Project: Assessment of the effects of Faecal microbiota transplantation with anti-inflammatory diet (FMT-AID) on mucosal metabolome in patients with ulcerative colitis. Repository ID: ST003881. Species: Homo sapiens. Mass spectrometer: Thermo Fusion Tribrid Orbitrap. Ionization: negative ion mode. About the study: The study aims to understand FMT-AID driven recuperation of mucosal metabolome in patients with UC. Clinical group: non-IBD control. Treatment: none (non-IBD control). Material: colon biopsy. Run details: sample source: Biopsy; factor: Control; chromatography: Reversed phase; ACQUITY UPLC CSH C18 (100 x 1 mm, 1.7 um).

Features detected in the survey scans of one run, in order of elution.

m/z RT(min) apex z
91.0035 3.44 4.9e6 -
89.0242 3.44 2.3e6 -
342.0444 3.44 1.5e5 1
91.0035 3.53 4.8e6 -
267.0737 3.56 9.5e6 1
335.0611 3.56 7.2e5 1
282.0845 3.56 5.6e5 1
535.1544 3.56 4.1e5 1
330.0693 3.56 3.1e5 1
303.0504 3.56 2.6e5 1
268.0710 3.56 1.2e5 1
91.0035 3.68 5.1e6 -
89.0243 3.68 2.2e6 -
116.9284 3.68 1.1e6 -
174.9560 3.68 7.4e5 -
145.0505 3.71 1.2e5 1
89.0242 3.74 2.2e6 -
312.0951 3.77 1.4e6 1
323.0287 3.77 5.0e5 1
302.0663 3.77 2.5e5 1
329.0853 3.77 2.5e5 1
91.0035 3.80 4.9e6 -
362.0509 3.80 4.4e5 1
429.1264 3.86 7.1e5 1
268.0710 3.86 1.8e5 -
535.1544 3.92 1.5e6 1
335.0611 3.92 8.9e5 1
330.0693 3.92 5.9e5 1
557.1364 3.92 2.5e5 1
411.9961 3.92 1.7e5 1
397.0315 3.92 1.6e5 1
451.1207 3.92 1.3e5 1
267.0737 3.94 1.8e7 1
282.0845 3.94 1.4e6 1
303.0503 3.94 3.8e5 1
550.1654 3.94 2.4e5 1
399.1158 3.94 2.3e5 1
627.0863 3.94 1.3e5 1
131.0348 4.00 1.5e6 1
346.0559 4.00 8.3e5 1
89.0243 4.03 2.0e6 -
429.1265 4.12 1.7e6 1
497.1140 4.12 1.8e5 1
475.1320 4.15 1.5e5 1
548.1038 4.21 8.6e5 1
89.0243 4.24 2.1e6 -
116.9284 4.24 1.2e6 -
365.1355 4.27 3.3e5 1
89.0242 4.30 2.2e6 -
116.9284 4.33 1.2e6 -
112.9854 4.36 9.9e5 -
450.1554 4.36 2.3e5 1
283.0686 4.39 6.0e5 1
164.0716 4.39 4.7e5 1
232.0592 4.39 2.7e5 1
294.0298 4.39 2.2e5 1
308.9943 4.39 1.5e5 1
436.1397 4.39 1.4e5 1
474.0733 4.39 1.4e5 1
376.1186 4.42 2.4e5 1
274.0934 4.42 1.7e5 1
91.0035 4.45 5.2e6 -
571.1310 4.45 3.9e5 1
587.1260 4.45 2.7e5 1
89.0243 4.48 1.9e6 -
405.0360 4.51 1.8e5 -
89.0243 4.54 2.1e6 -
116.9284 4.57 1.2e6 -
651.0975 4.57 2.8e5 1
91.0035 4.63 5.4e6 -
263.0093 4.66 1.3e5 -
117.9285 4.72 1.4e5 -
158.0822 4.72 1.3e5 -
91.0035 4.75 5.4e6 -
89.0243 4.75 2.1e6 -
572.1150 4.75 2.6e5 1
187.1088 4.75 1.2e5 -
278.1069 4.81 7.7e5 1
218.1034 4.92 9.1e5 1
221.1031 4.92 1.9e5 1
91.0035 4.95 5.4e6 -
330.0767 4.98 3.9e5 1
116.9284 5.01 1.2e6 -
112.9855 5.10 1.2e6 -
415.2313 5.16 3.2e5 1
117.0555 5.19 2.3e5 -
116.9284 5.22 1.1e6 -
117.0555 5.25 1.2e6 1
185.0431 5.25 1.2e5 -
145.0505 5.34 9.1e5 1
91.0035 5.37 5.4e6 -
203.0826 5.40 5.4e5 1
271.0702 5.40 4.9e5 1
333.0407 5.40 1.3e5 1
339.0576 5.40 1.2e5 1
186.0560 5.46 1.7e5 1
245.1297 5.46 1.2e5 1
91.0035 5.49 5.5e6 -
89.0243 5.49 2.0e6 -
181.0506 5.55 4.7e5 1
342.0880 5.61 1.2e5 -
190.0540 5.64 4.7e5 1
91.0035 5.67 5.5e6 -
392.1200 5.67 1.6e5 -
112.9855 5.72 1.1e6 -
203.0825 5.72 1.3e5 1
190.0510 5.78 4.0e6 1
253.0467 5.78 6.8e5 1
684.3037 5.90 1.3e5 1
160.9354 5.96 3.8e5 -
137.0243 5.96 3.7e5 1
334.0465 5.99 1.4e6 1
116.9284 5.99 1.2e6 -
351.0366 5.99 6.5e5 1
324.0177 5.99 4.1e5 1
419.9925 5.99 1.6e5 1
138.0559 5.99 1.3e5 1
112.9855 6.02 1.2e6 -
91.0035 6.05 5.3e6 -
91.0035 6.14 5.6e6 -
220.0649 6.14 1.6e5 1
112.9855 6.17 1.2e6 -
91.0035 6.26 5.5e6 -
112.9855 6.26 1.2e6 -
252.0879 6.32 1.4e5 1
112.9855 6.35 1.3e6 1
91.0035 6.38 5.6e6 -
89.0243 6.38 1.9e6 -
174.9560 6.38 1.2e6 -
89.0243 6.46 1.8e6 -
116.9284 6.46 1.0e6 -
91.0035 6.49 5.5e6 -
242.9436 6.49 2.7e5 1
116.9284 6.61 1.1e6 -
188.0928 6.73 2.3e5 1
91.0035 6.76 5.3e6 -
146.9658 6.79 2.2e5 -
112.9855 6.82 1.3e6 -
259.1301 6.85 3.2e5 1
116.9284 6.88 1.1e6 -
91.0035 6.91 5.5e6 -
89.0243 6.91 1.8e6 -
434.1306 6.91 1.3e5 1
488.1710 6.94 2.6e5 1
89.0243 7.00 1.6e6 -
221.9469 7.00 2.3e5 -
91.0035 7.03 5.6e6 -
112.9855 7.09 1.3e6 -
165.0192 7.11 2.4e5 1
91.0035 7.17 5.5e6 -
116.9284 7.20 1.1e6 -
278.1148 7.23 3.1e5 1
91.0035 7.26 5.3e6 -
89.0243 7.26 1.6e6 -
116.9284 7.26 1.0e6 -
310.1410 7.26 1.4e5 1
460.2415 7.29 2.1e5 1
131.0712 7.29 2.0e5 1
112.9855 7.35 1.3e6 -
276.0991 7.35 1.3e5 1
91.0035 7.44 5.5e6 -
248.1042 7.44 1.4e5 1
186.1135 7.47 1.3e5 1
247.1188 7.50 1.5e5 1
329.1244 7.56 4.2e5 1
89.0243 7.59 1.6e6 -
165.0556 7.59 3.2e5 1
91.0035 7.68 5.5e6 -
116.9283 7.71 1.1e6 -
183.0662 7.74 2.5e5 1
179.0349 7.74 1.5e5 -
173.0818 7.80 2.8e5 1
202.1085 7.82 8.5e5 1
449.2043 7.85 1.4e5 1
442.1873 7.85 1.3e5 1
91.0035 7.88 5.5e6 -
241.1082 7.88 2.0e5 1
89.0243 7.97 1.5e6 -
236.0929 7.97 4.9e5 1
171.0662 8.00 3.5e5 1
115.9206 8.03 7.4e5 -
100.9335 8.03 7.2e5 -
151.0400 8.06 1.2e5 -
91.0035 8.09 5.2e6 -
100.9334 8.09 8.0e5 -
180.9732 8.12 1.5e5 -
343.1400 8.15 2.8e6 1
333.1112 8.15 2.8e5 1
261.1345 8.15 1.2e5 -
115.9206 8.18 7.8e5 -
297.1345 8.18 2.8e5 1
193.0507 8.30 3.1e7 1
91.0035 8.30 5.2e6 -
261.0383 8.30 2.4e6 1
409.0908 8.30 6.4e5 1
121.0294 8.30 3.9e5 1
323.0088 8.30 3.5e5 1
149.0607 8.30 2.6e5 1
329.0258 8.30 2.6e5 1
278.0284 8.30 2.1e5 1
